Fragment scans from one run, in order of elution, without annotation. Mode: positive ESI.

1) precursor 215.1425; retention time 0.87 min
strong (>30%): 70.070 72.086 116.075
medium (5-30%): 84.087 84.965 86.102 102.974 117.078 125.078 168.980 174.993 194.955 212.926
weak (<5%): 107.054

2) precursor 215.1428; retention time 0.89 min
strong (>30%): 70.071 72.086 116.075
medium (5-30%): 84.087 84.964 86.100 102.973 117.078 120.084 125.078 130.090 158.929 174.990 176.942

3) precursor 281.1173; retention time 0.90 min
strong (>30%): 120.085 235.184
medium (5-30%): 70.071 84.085 86.102 103.060 134.101 136.080 151.129 165.058 236.185
weak (<5%): 116.073 121.088 203.941

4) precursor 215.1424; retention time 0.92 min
strong (>30%): 70.070 72.086 116.074
medium (5-30%): 84.085 84.964 125.076 174.990 194.948
weak (<5%): 110.072 120.982 130.087 175.034 176.944 186.010

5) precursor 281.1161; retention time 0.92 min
strong (>30%): 120.085 235.184
medium (5-30%): 84.085 103.058 110.076 121.088 130.090 136.081 151.126 219.186
weak (<5%): 86.100 129.107 236.192 263.911

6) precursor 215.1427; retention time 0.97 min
strong (>30%): 70.070 72.086 116.075
medium (5-30%): 84.085 84.964 110.075 125.076 158.932 174.990 176.983
weak (<5%): 124.996 141.069 143.987 169.065

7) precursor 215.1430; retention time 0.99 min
strong (>30%): 70.070 72.086 116.074
medium (5-30%): 84.085 84.965 102.974 125.074 176.940
weak (<5%): 86.103 130.070 156.975 176.983 203.943

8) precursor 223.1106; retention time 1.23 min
strong (>30%): 120.085
medium (5-30%): 84.086 103.058 107.053 130.070 132.083 140.042 143.077 146.063 158.973 162.059 174.989 206.122 220.034

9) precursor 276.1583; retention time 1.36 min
strong (>30%): 234.955 252.966
medium (5-30%): 143.124 198.933 216.946 235.954 236.951
weak (<5%): 86.102 132.103 164.026 169.936 203.942 213.925 254.963

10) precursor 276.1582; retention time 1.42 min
strong (>30%): 234.955
medium (5-30%): 86.101 132.107 198.933 216.945 235.956 252.965
weak (<5%): 110.073 143.121 169.937 189.128 213.926 217.943 236.953

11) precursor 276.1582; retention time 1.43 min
strong (>30%): 234.955
medium (5-30%): 86.100 132.105 143.121 198.934 216.943 235.955 236.953 252.965
weak (<5%): 84.964 117.070 189.126 213.925 254.962

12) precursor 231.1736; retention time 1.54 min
strong (>30%): 86.101
medium (5-30%): 69.075 70.069 84.086 84.963 110.076 130.088 132.084 135.095 174.989 185.086 194.913 198.931 200.954

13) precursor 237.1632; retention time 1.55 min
strong (>30%): 107.053 234.955
medium (5-30%): 84.086 167.923 168.930 169.934 174.989 183.916 186.939 198.935 201.925 203.941 213.927 216.943

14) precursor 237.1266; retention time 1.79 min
strong (>30%): 120.085 234.955
medium (5-30%): 84.086 121.088 166.090 167.919 169.936 183.917 185.930 186.939 198.934 201.925 203.943 216.945

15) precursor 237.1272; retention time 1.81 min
strong (>30%): 120.085 234.955
medium (5-30%): 121.087 166.090 169.936 174.988 183.914 186.939 198.934 201.926 203.942 204.947 216.943
weak (<5%): 185.931

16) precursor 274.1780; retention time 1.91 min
strong (>30%): 234.955
medium (5-30%): 129.106 198.936 216.943 235.955 252.966
weak (<5%): 70.065 72.086 84.083 116.076 121.072 174.905 248.945 252.938

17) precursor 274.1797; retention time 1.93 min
strong (>30%): 234.955 252.967
medium (5-30%): 100.080 129.106 198.936 216.944 236.956
weak (<5%): 110.071 116.076 118.089 153.069 158.934 235.956 266.952

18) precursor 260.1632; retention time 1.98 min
strong (>30%): 132.105 234.954 252.965
medium (5-30%): 84.049 86.101 143.122 189.126 198.931 212.924 216.942 230.934 235.951 236.949 248.944

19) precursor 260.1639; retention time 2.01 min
strong (>30%): 86.101 132.105 234.954
medium (5-30%): 84.048 84.085 143.122 198.935 212.923 216.943 231.020 236.953 244.942 248.941 252.962

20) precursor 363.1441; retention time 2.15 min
strong (>30%): 260.105 278.117 304.095
medium (5-30%): 86.040 86.103 110.075 144.086 150.057 176.076 232.109 279.118 305.098 337.204
weak (<5%): 111.060

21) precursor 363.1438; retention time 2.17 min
strong (>30%): 260.106 278.119 304.096
medium (5-30%): 84.049 86.040 111.060 144.084 176.074 232.111 305.100
weak (<5%): 132.103 150.059 205.100 323.876

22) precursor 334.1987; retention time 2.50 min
strong (>30%): 86.101 130.090 136.079 175.112
medium (5-30%): 74.065 84.050 102.058 107.054 129.108 132.105 157.100 173.095 197.132 291.014

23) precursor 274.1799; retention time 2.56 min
strong (>30%): 136.080 234.955 252.966
medium (5-30%): 70.070 84.086 107.054 118.091 129.107 130.091 159.098 169.079 170.064 216.945 238.184

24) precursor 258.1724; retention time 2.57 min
strong (>30%): 86.100 170.064 234.955
medium (5-30%): 70.069 84.048 84.085 110.075 130.068 130.091 175.122 183.116 188.074 198.935 252.962

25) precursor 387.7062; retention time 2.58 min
strong (>30%): 86.101 147.117 244.170
medium (5-30%): 70.071 102.059 129.106 130.090 141.070 157.104 159.080 173.098 187.075 239.106 331.200

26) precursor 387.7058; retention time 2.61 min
strong (>30%): 86.100 129.106 147.117 244.169
medium (5-30%): 102.060 130.089 157.102 159.080 162.058 173.095 201.125 239.106 245.172 331.199

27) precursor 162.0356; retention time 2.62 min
strong (>30%): 116.054 134.064 144.048
medium (5-30%): 89.042 105.059 106.067 107.053 115.045 117.060 128.027 133.056 143.040 145.051 146.062

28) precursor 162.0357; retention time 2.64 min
strong (>30%): 89.043 116.053 134.064 144.049
medium (5-30%): 106.068 107.053 117.059 133.056 145.053
weak (<5%): 79.059 91.058 105.051 128.028 146.063

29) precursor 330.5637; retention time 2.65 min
strong (>30%): 162.059 282.032
medium (5-30%): 163.062 202.021 208.064 210.047 220.031 228.058 238.042 246.010 254.037 256.053 264.021 300.042

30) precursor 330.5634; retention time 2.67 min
strong (>30%): 162.059 282.031
medium (5-30%): 163.062 202.021 208.064 210.047 220.032 228.058 238.042 246.010 254.037 256.052 264.021 300.042

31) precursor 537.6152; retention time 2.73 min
strong (>30%): 162.059 208.064 282.031 453.062
medium (5-30%): 163.062 190.053 209.067 246.010 264.021 283.034 300.041 454.064 471.072 472.075

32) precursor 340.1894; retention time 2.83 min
strong (>30%): 121.080 136.079 147.059
medium (5-30%): 84.085 86.100 110.074 120.084 156.081 162.058 163.091 282.033 322.180 338.211 340.193

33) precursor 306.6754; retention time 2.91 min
strong (>30%): 110.076 221.108 267.112
medium (5-30%): 70.070 86.102 156.082 170.099 176.087 194.097 220.187 221.170 239.117 249.102 264.211

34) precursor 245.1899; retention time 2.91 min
strong (>30%): 86.101 102.097 162.058
medium (5-30%): 81.074 84.049 84.086 120.083 123.120 130.071 144.051 155.121 210.049 220.032 238.043

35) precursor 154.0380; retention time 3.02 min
strong (>30%): 128.053 146.064
medium (5-30%): 117.061 129.051 130.069 132.049 145.056 147.070
weak (<5%): 91.059 101.043 118.065 119.023

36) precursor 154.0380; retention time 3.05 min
strong (>30%): 128.053 129.061 130.068 146.064
medium (5-30%): 90.951 91.060 102.049 104.052 116.053 117.063 132.049 144.048 145.056 147.066

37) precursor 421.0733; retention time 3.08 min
strong (>30%): 248.026 266.037
medium (5-30%): 146.064 204.037 214.051 220.032 222.047 230.018 230.046 238.042 240.058 249.029 267.040 284.048

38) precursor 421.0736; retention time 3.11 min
strong (>30%): 248.027 266.037
medium (5-30%): 120.084 136.080 146.064 214.051 222.046 230.018 230.046 238.043 240.058 267.041 284.046 339.230

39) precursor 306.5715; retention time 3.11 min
strong (>30%): 146.064 266.037
medium (5-30%): 128.053 147.068 174.059 202.022 204.036 220.032 222.047 230.016 238.042 240.058 248.027 284.047

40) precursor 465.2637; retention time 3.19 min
strong (>30%): 86.101 110.075 120.085 131.086 136.080 159.082 171.117
medium (5-30%): 146.064 156.083 157.137 200.110 242.155 263.141 272.140

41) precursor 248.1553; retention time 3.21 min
strong (>30%): 155.122 225.094
medium (5-30%): 84.085 91.059 107.053 112.116 113.075 119.053 120.061 131.053 179.089 182.076 210.071 226.098

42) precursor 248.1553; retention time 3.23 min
strong (>30%): 155.122 225.094
medium (5-30%): 84.086 91.059 103.058 107.053 112.116 113.075 119.053 120.061 131.053 182.076 210.071 226.097

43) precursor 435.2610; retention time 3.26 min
strong (>30%): 70.070 86.101 120.085 129.107 147.117 185.169 199.111 204.138 215.143 227.106 285.101 303.115 318.180 431.265

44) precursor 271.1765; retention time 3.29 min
strong (>30%): 107.053 112.116 150.071 155.122 191.074
medium (5-30%): 84.085 113.075 121.069 129.142 135.049 148.057 163.079 165.094 206.120

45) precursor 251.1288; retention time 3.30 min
strong (>30%): 107.054 112.116 155.122 156.126 205.021 223.032 225.094 226.098 241.041
medium (5-30%): 84.087 113.075 120.060 210.071 234.955

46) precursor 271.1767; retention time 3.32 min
strong (>30%): 107.053 112.117 150.072 155.122 191.074
medium (5-30%): 84.085 113.075 129.143 135.047 148.057 163.080 165.095 192.078 206.121

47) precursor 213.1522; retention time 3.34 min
strong (>30%): 93.074 135.121
medium (5-30%): 79.059 81.074 91.059 95.053 97.069 105.073 107.090 133.105 136.124 149.135
weak (<5%): 105.050 195.094

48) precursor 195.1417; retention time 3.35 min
strong (>30%): 135.121
medium (5-30%): 79.059 91.058 93.074 95.052 105.052 105.074 107.053 107.089 115.058 133.106 135.049 136.124 147.067

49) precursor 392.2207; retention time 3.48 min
strong (>30%): 86.101 98.101 120.085 171.153 199.148 319.175
medium (5-30%): 88.080 136.079 155.122 166.092 181.136 200.149 235.123 320.179

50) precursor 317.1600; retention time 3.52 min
strong (>30%): 159.096 245.139 317.160
medium (5-30%): 84.087 86.102 91.057 107.054 110.075 120.086 130.069 140.074 144.085 271.112 275.022

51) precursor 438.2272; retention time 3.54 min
strong (>30%): 147.048 206.121
medium (5-30%): 86.101 107.054 120.085 132.070 204.106 205.137 220.138 245.153 276.209 277.194 294.222 425.247

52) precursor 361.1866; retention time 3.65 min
strong (>30%): 289.166 361.185
medium (5-30%): 86.102 110.076 120.086 290.168
weak (<5%): 105.073 116.076 133.107 136.084 137.066 200.141 229.160 231.124

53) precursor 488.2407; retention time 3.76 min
strong (>30%): 166.054
medium (5-30%): 108.048 120.085 122.064 126.060 138.059 167.056 170.121 295.168 488.242
weak (<5%): 86.100 199.148 296.173 341.176

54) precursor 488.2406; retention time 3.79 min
strong (>30%): 166.053
medium (5-30%): 86.101 108.049 120.084 122.063 126.059 138.059 167.057 170.122 199.183 243.090 243.136 295.168 488.239

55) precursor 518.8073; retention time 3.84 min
strong (>30%): 86.101 116.075 118.091 120.085 147.117 156.081 211.148 231.174 259.168 263.143
medium (5-30%): 110.075 185.169 229.159 233.167

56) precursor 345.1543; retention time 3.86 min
strong (>30%): 273.134 345.155
medium (5-30%): 86.101 120.085 130.069 133.105 146.120 159.094 230.045 274.137 287.150 299.100 309.087 327.099

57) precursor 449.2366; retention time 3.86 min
strong (>30%): 377.217 449.238
medium (5-30%): 86.101 110.075 120.085 130.069 136.080 156.082 159.096 170.064 180.105 216.105 229.159 378.222

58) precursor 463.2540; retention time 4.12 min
strong (>30%): 391.233 463.254
medium (5-30%): 110.075 120.085 150.062 156.081 192.106 344.174 392.236 420.288 461.299
weak (<5%): 86.101 104.057 133.036

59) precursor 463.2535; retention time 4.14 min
strong (>30%): 156.081 344.175 391.233 463.253
medium (5-30%): 104.057 110.076 120.085 133.035 150.062 285.159 343.168 392.237 420.290 461.256

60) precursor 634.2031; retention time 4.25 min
strong (>30%): 536.237 537.240
medium (5-30%): 345.148 534.222 538.240 554.246
weak (<5%): 518.224 522.250 535.226 552.231 555.252

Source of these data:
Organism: Mus musculus
Acquired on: impact
This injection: infection phase: post; extract: 50% methanol; material: feces; treatment: Trypanosoma cruzi infection (CL+Luc); health: Chagas disease (infected); latitude and longitude as deposited: 32.84 N, 117.26 W; time: day 28 post-infection; method: LC-MS C18 positive ESI, maXis Impact
Keywords: Chagas, fecal, Trypanosoma cruzi
